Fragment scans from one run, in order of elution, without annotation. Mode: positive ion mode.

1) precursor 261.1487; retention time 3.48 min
BEGIN PEAKS
[98.9753,100]
[140.0033,34]
[159.0342,33]
[158.9949,29]
[159.9994,24]
[99.9787,21]
[141.0041,18]
[201.0227,13]
[201.0880,9]
[160.0342,8]
[116.9898,7]
[201.0670,6]
[160.0434,5]
[141.0511,5]
END PEAKS

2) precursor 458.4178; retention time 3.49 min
BEGIN PEAKS
[88.1124,100]
[458.4180,37]
[441.3430,14]
[180.9842,4]
END PEAKS

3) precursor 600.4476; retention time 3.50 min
BEGIN PEAKS
[600.4463,100]
[177.0908,55]
[439.3762,18]
[415.2325,8]
[415.2452,7]
[133.0642,5]
[411.3357,4]
[583.4348,4]
END PEAKS

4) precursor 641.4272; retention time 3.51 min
BEGIN PEAKS
[219.1741,100]
[641.4257,79]
[250.1775,9]
END PEAKS

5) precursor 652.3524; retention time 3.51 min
BEGIN PEAKS
[652.3509,100]
[88.1126,54]
[635.3544,16]
[261.1103,7]
[635.4024,4]
END PEAKS

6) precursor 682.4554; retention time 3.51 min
BEGIN PEAKS
[665.3453,100]
[682.4652,72]
[665.3654,35]
[119.0843,20]
[59.0653,6]
END PEAKS

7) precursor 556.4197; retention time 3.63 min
BEGIN PEAKS
[556.4215,100]
[177.0909,71]
[371.2104,11]
[539.2881,6]
[133.0662,5]
[373.0964,4]
[539.4199,3]
END PEAKS

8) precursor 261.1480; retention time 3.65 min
BEGIN PEAKS
[98.9751,100]
[159.9995,37]
[99.9811,30]
[160.0331,30]
[158.9963,28]
[116.9873,19]
[201.0621,19]
[140.0015,18]
[159.0318,14]
[201.0238,12]
[141.0065,12]
[178.0443,9]
[141.0018,8]
[242.9545,7]
[219.0576,7]
[142.0362,4]
END PEAKS

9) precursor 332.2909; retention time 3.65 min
BEGIN PEAKS
[332.2910,100]
[149.0604,40]
[223.0592,34]
[207.0334,8]
[315.2640,7]
[289.9570,6]
[271.9380,6]
[149.0228,2]
[91.0555,2]
END PEAKS

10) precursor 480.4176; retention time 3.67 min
BEGIN PEAKS
[88.1133,100]
[89.1155,46]
[463.4120,22]
[392.2871,15]
[297.0775,13]
[223.0620,12]
[463.1382,11]
[414.2624,10]
[281.0503,9]
[371.0989,9]
[478.8975,7]
[463.1250,5]
[463.3476,5]
[149.0409,5]
[391.2933,5]
[480.4225,5]
[127.0735,4]
[341.2345,4]
END PEAKS

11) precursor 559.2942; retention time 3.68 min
BEGIN PEAKS
[417.1529,100]
[503.2342,78]
[497.2461,62]
[290.9153,60]
[361.0988,53]
[413.2863,43]
[498.9722,31]
[177.0874,31]
[390.9123,28]
[113.1430,22]
[368.9169,13]
[88.1114,7]
END PEAKS

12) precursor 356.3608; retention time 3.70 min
BEGIN PEAKS
[59.0639,100]
[298.3104,22]
[161.0943,8]
[339.3243,7]
[274.9815,7]
[339.3438,6]
[249.1827,5]
END PEAKS

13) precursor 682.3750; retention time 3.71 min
BEGIN PEAKS
[665.3527,100]
[665.3214,26]
[237.1616,23]
[119.0874,22]
[545.2634,19]
[133.0638,12]
[441.2001,10]
[307.1125,8]
[531.2911,8]
[411.1947,8]
[641.3246,6]
[560.2123,5]
[514.2422,5]
[441.1852,5]
[429.1841,5]
END PEAKS

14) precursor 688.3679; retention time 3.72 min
BEGIN PEAKS
[688.3738,100]
[671.3491,87]
[551.2839,68]
[431.2308,44]
[549.2726,37]
[511.2557,20]
[303.1802,11]
[105.0714,11]
[411.2018,10]
[551.3151,9]
[285.1711,9]
[261.1414,8]
[413.2177,7]
[167.0343,6]
[395.2132,6]
[483.3959,5]
[465.1853,5]
[233.1000,4]
[511.2355,4]
[149.0264,4]
[111.0496,4]
END PEAKS

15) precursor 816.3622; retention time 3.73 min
BEGIN PEAKS
[665.2634,100]
[816.3633,69]
[799.3340,43]
[781.3229,31]
[133.0646,13]
[249.1120,5]
[515.1907,5]
END PEAKS

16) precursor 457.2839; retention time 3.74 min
BEGIN PEAKS
[457.2789,100]
[401.2250,68]
[323.2309,43]
[337.2391,17]
[397.2961,15]
[341.2406,15]
[345.1609,14]
[415.3073,13]
[397.2741,11]
[440.2569,10]
[355.2516,8]
[198.9855,8]
[234.9675,6]
[289.1021,5]
[337.2549,4]
[323.2107,3]
END PEAKS

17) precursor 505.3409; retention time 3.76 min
BEGIN PEAKS
[505.3369,100]
[59.0632,75]
[488.2723,30]
[444.9364,29]
[386.2523,27]
[418.9761,21]
[356.8992,19]
[338.2170,19]
[201.1421,15]
[314.9458,12]
[125.0987,11]
[115.0874,11]
[133.0631,8]
[128.9568,8]
[328.2569,6]
[264.9420,6]
END PEAKS

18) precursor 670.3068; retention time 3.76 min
BEGIN PEAKS
[653.2817,100]
[670.3001,17]
[597.2140,13]
[597.2371,7]
[541.1613,5]
[653.3543,4]
END PEAKS

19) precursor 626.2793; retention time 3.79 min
BEGIN PEAKS
[626.2811,100]
[210.1276,96]
[181.0980,11]
[327.2468,5]
END PEAKS

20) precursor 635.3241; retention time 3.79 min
BEGIN PEAKS
[635.3240,100]
[579.2629,24]
[467.1350,17]
[523.2020,10]
[219.1764,8]
[523.2175,7]
[279.1185,5]
[502.9578,3]
[223.0531,3]
[361.0972,3]
[271.2092,2]
[163.1096,1]
END PEAKS

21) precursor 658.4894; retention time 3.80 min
BEGIN PEAKS
[658.4888,100]
[177.0912,27]
[459.2675,9]
[133.0659,2]
END PEAKS

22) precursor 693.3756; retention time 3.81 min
BEGIN PEAKS
[693.3802,100]
[446.9023,5]
[59.0623,3]
[573.2775,2]
[358.2981,2]
END PEAKS

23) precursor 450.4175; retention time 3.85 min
BEGIN PEAKS
[59.0625,100]
[347.3138,19]
[450.4144,14]
[433.3916,10]
[60.0661,9]
[151.0963,5]
END PEAKS

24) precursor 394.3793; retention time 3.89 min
BEGIN PEAKS
[59.0630,100]
[150.0257,49]
[394.3778,45]
[377.3253,43]
[151.0286,39]
[149.0242,31]
[195.1214,28]
[152.0297,25]
[167.0347,10]
[168.0376,6]
[271.9703,6]
[151.0994,6]
[169.0456,6]
[89.0608,5]
[377.2696,5]
[71.0872,4]
[282.1623,4]
[281.1660,4]
END PEAKS

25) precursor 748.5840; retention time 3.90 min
BEGIN PEAKS
[413.2648,100]
[748.5812,20]
[358.3092,14]
[341.0962,7]
[358.3588,6]
END PEAKS

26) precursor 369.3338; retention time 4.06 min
BEGIN PEAKS
[369.3333,100]
[266.9791,44]
[128.9508,19]
[267.2734,18]
[85.0693,17]
[59.0634,17]
[182.9654,11]
[306.9278,11]
[262.8754,10]
[239.0177,9]
[237.0986,9]
[164.9514,9]
[201.1694,9]
[220.8877,9]
[327.0668,8]
[325.0077,8]
[148.1412,7]
[352.2263,6]
[286.9133,5]
[102.0926,5]
[67.0556,4]
[309.3073,3]
[309.0492,3]
[149.1330,2]
[221.0058,2]
[204.9735,2]
END PEAKS

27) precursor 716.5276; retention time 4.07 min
BEGIN PEAKS
[716.5297,100]
[177.0910,19]
[326.3385,5]
[503.2780,4]
[149.0245,3]
[391.2773,3]
[133.0651,2]
[391.2988,2]
[714.2084,1]
[699.3797,1]
[133.0855,1]
[523.7986,1]
[503.2943,1]
[699.4973,1]
END PEAKS

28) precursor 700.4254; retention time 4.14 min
BEGIN PEAKS
[700.4279,100]
[659.2727,13]
[659.2974,11]
[482.2684,6]
[677.3014,4]
[607.3098,1]
[309.1231,1]
END PEAKS

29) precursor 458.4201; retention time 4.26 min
BEGIN PEAKS
[88.1129,100]
[398.2885,47]
[458.4189,34]
[357.2661,23]
[416.3056,20]
[441.3185,17]
[324.2244,8]
[291.2252,6]
[441.2611,5]
END PEAKS

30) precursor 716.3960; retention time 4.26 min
BEGIN PEAKS
[699.3771,100]
[716.3982,83]
[565.3006,40]
[119.0848,17]
[326.3358,15]
[431.2230,14]
[573.3928,9]
[563.2631,7]
[699.5269,7]
[391.2768,6]
[563.2976,5]
END PEAKS

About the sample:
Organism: Homo sapiens
Run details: material: vitreous body; method: positive mode; clinical group: proliferative diabetic retinopathy
Project: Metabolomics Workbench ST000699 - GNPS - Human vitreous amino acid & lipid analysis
